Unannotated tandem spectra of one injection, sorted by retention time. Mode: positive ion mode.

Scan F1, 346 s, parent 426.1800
peak_list = [(86.0966, 69), (120.0809, 67), (313.1432, 49), (331.1171, 61), (331.1544, 52), (345.1331, 51), (345.1702, 58), (359.1127, 47), (363.1445, 62), (373.1673, 71), (377.1197, 57), (391.1376, 94), (391.1765, 100), (409.1426, 79)]

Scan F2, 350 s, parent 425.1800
peak_list = [(101.0599, 70), (173.0961, 68), (227.1076, 75), (241.1225, 73), (269.1170, 81), (283.1326, 63), (287.1278, 72), (301.1436, 71), (315.1223, 70), (329.1382, 100), (347.1493, 72), (357.1333, 63), (375.1456, 77), (393.1649, 88)]

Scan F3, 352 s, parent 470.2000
peak_list = [(297.1118, 42), (315.1226, 55), (329.1385, 60), (343.1209, 45), (357.1329, 65), (375.1450, 74), (385.1228, 48), (389.1624, 41), (403.1375, 81), (407.1745, 49), (417.1469, 65), (421.1497, 80), (435.1630, 100), (453.1783, 60)]

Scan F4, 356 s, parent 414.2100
peak_list = [(99.0441, 67), (301.1079, 58), (301.1441, 58), (319.1187, 75), (319.1548, 54), (333.1340, 62), (347.1132, 60), (347.1515, 65), (351.1450, 67), (361.1664, 74), (365.1244, 68), (379.1393, 100), (379.1773, 93), (397.1450, 75)]

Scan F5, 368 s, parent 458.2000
peak_list = [(243.1012, 47), (285.1121, 63), (303.1222, 61), (313.1069, 50), (317.1385, 65), (331.1173, 60), (345.1333, 82), (363.1438, 100), (373.1253, 59), (377.1609, 59), (391.1370, 93), (405.1490, 49), (409.1503, 78), (423.1640, 89)]

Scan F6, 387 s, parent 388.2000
peak_list = [(99.0441, 100), (109.1013, 66), (117.0547, 71), (219.1025, 48), (233.1177, 52), (261.1124, 58), (275.1276, 78), (279.1225, 51), (293.1379, 78), (303.1225, 49), (321.1331, 98), (335.1487, 55), (339.1438, 96), (353.1593, 82)]

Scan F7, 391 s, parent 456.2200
peak_list = [(117.0547, 71), (283.1319, 68), (301.1063, 71), (328.2674, 96), (329.1382, 66), (343.1541, 89), (361.1277, 78), (361.1653, 71), (389.1144, 69), (389.1655, 93), (407.1241, 84), (407.1714, 75), (421.1459, 79), (421.1955, 100)]

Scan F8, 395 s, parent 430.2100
peak_list = [(159.0048, 68), (257.1174, 63), (275.1279, 80), (303.1223, 78), (317.1382, 96), (321.1335, 60), (335.1122, 53), (335.1489, 90), (345.1333, 64), (363.1439, 95), (367.1775, 50), (377.1591, 59), (381.1571, 100), (395.1715, 96)]

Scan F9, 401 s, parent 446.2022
peak_list = [(245.1180, 37), (259.0964, 44), (273.1119, 44), (277.1070, 37), (291.1228, 54), (301.1067, 42), (319.1169, 59), (333.1335, 45), (337.1281, 59), (351.1443, 68), (379.1360, 62), (397.1485, 66), (411.1641, 48), (446.2073, 100)]

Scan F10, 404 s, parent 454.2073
peak_list = [(299.1289, 54), (313.1441, 48), (327.1237, 52), (341.1398, 65), (345.1349, 46), (359.1496, 68), (373.1646, 38), (377.1617, 47), (387.1425, 73), (391.1761, 51), (401.1543, 38), (405.1541, 82), (419.1667, 100), (437.1818, 67)]

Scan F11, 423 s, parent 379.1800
peak_list = [(199.1116, 39), (213.0914, 37), (227.1072, 48), (241.1228, 54), (255.1383, 49), (273.1472, 38), (283.1327, 49), (301.1436, 62), (315.1593, 40), (329.1385, 42), (343.1540, 41), (347.1509, 42), (361.1644, 44), (379.1763, 100)]

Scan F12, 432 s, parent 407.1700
peak_list = [(117.0546, 24), (161.0959, 18), (215.1072, 18), (223.1129, 18), (227.1073, 18), (241.1227, 20), (269.1188, 25), (283.1320, 18), (297.1109, 20), (329.1370, 25), (347.1475, 18), (375.1419, 20), (389.1544, 19), (407.1672, 100)]

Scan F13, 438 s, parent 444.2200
peak_list = [(99.0441, 58), (275.1276, 60), (289.1430, 56), (317.1386, 84), (331.1539, 66), (335.1469, 56), (345.1331, 67), (349.1275, 64), (349.1648, 84), (367.1363, 57), (377.1623, 100), (395.1247, 77), (395.1762, 85), (409.1897, 79)]

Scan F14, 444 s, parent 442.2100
peak_list = [(269.1174, 43), (287.1278, 57), (301.1433, 51), (305.1385, 44), (315.1224, 68), (329.1381, 49), (333.1332, 48), (347.1491, 98), (365.1597, 67), (375.1439, 80), (379.1761, 54), (393.1534, 100), (407.1657, 76), (425.1809, 49)]

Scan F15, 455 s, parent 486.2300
peak_list = [(99.0440, 67), (285.1122, 61), (299.1272, 71), (313.1432, 70), (331.1538, 78), (341.1387, 93), (359.1485, 93), (373.1655, 86), (377.1625, 71), (387.1431, 63), (391.1787, 84), (405.1519, 79), (419.1694, 97), (437.1865, 100)]

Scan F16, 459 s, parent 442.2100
peak_list = [(99.0440, 54), (227.1072, 42), (269.1170, 44), (287.1274, 63), (301.1427, 43), (315.1222, 73), (329.1380, 52), (333.1330, 60), (347.1488, 83), (365.1606, 49), (375.1432, 71), (393.1525, 100), (407.1648, 62), (425.1771, 45)]

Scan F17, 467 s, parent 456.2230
peak_list = [(117.0547, 80), (141.0911, 100), (269.1175, 55), (301.1436, 59), (311.1278, 50), (329.1377, 83), (343.1536, 51), (347.1505, 51), (361.1652, 78), (379.1773, 49), (389.1584, 92), (407.1738, 83), (421.1843, 68), (456.2178, 50)]

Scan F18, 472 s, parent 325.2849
peak_list = [(107.0856, 10), (145.1011, 10), (159.1169, 10), (173.0962, 9), (187.1118, 11), (191.1070, 9), (205.1221, 13), (215.1070, 11), (233.1174, 21), (247.1328, 11), (265.1437, 14), (275.1281, 10), (293.1384, 10), (325.2852, 100)]

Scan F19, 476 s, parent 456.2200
peak_list = [(99.0442, 47), (141.0909, 42), (231.1018, 52), (256.1366, 64), (269.1170, 40), (301.1426, 55), (329.1384, 69), (343.1542, 43), (347.1490, 40), (361.1643, 62), (389.1603, 68), (407.1729, 100), (421.1846, 59), (424.2849, 39)]

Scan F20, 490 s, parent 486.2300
peak_list = [(99.0442, 46), (117.0549, 48), (299.1273, 59), (317.1385, 51), (331.1530, 49), (341.1386, 44), (359.1491, 66), (377.1617, 47), (387.1403, 43), (391.1764, 46), (405.1546, 100), (419.1658, 74), (437.1854, 82), (451.1983, 47)]

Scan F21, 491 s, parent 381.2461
peak_list = [(81.0701, 15), (93.0700, 18), (95.0856, 14), (105.0700, 11), (107.0856, 11), (119.0856, 10), (121.0649, 11), (121.1012, 12), (123.0804, 9), (133.1012, 12), (145.1013, 9), (159.1170, 9), (177.1276, 15), (381.2472, 100)]

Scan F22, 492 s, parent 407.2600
peak_list = [(107.0854, 80), (111.0442, 100), (119.0856, 75), (133.1011, 89), (161.0958, 73), (189.0910, 88), (201.1119, 73), (231.1387, 88), (311.1646, 72), (313.2144, 80), (315.1592, 72), (329.1423, 74), (357.1698, 75), (375.1389, 77)]

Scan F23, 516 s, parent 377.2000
peak_list = [(95.0856, 16), (105.0701, 17), (107.0857, 16), (119.0855, 17), (145.1011, 17), (157.1011, 17), (239.1439, 18), (285.1482, 17), (299.1639, 25), (317.1749, 17), (327.1590, 26), (345.1697, 22), (359.1853, 22), (377.1944, 100)]

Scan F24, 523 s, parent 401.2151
peak_list = [(91.0543, 9), (93.0698, 11), (95.0856, 10), (99.0442, 9), (101.0598, 10), (107.0855, 12), (111.0442, 13), (119.0856, 12), (129.0550, 13), (145.1012, 9), (159.1172, 9), (171.1171, 9), (201.1124, 12), (401.2114, 100)]

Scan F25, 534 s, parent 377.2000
peak_list = [(81.0702, 28), (119.0857, 30), (171.1170, 26), (229.0872, 30), (239.1439, 30), (257.1542, 27), (267.1382, 35), (285.1488, 43), (299.1642, 46), (317.1752, 27), (327.1596, 33), (345.1698, 43), (359.1862, 36), (377.1958, 100)]

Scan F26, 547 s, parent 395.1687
peak_list = [(81.0701, 21), (93.0700, 16), (105.0698, 15), (107.0856, 18), (119.0854, 17), (149.0962, 15), (171.1168, 15), (243.1383, 15), (285.1466, 17), (303.2316, 24), (346.1721, 17), (377.2711, 22), (378.1992, 17), (395.1654, 100)]

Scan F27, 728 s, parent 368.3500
peak_list = [(90.9767, 9), (118.0864, 100), (350.2852, 3)]

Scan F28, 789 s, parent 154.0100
peak_list = [(84.9599, 89), (89.0021, 33), (89.9509, 13), (89.9626, 13), (90.0008, 70), (99.0060, 29), (101.0110, 60), (102.9704, 23), (112.9668, 100), (113.0168, 20), (113.9637, 27), (119.9571, 16), (130.9776, 39), (130.9890, 24)]

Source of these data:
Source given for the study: environmental samples
Instrument: Q Exactive
Sample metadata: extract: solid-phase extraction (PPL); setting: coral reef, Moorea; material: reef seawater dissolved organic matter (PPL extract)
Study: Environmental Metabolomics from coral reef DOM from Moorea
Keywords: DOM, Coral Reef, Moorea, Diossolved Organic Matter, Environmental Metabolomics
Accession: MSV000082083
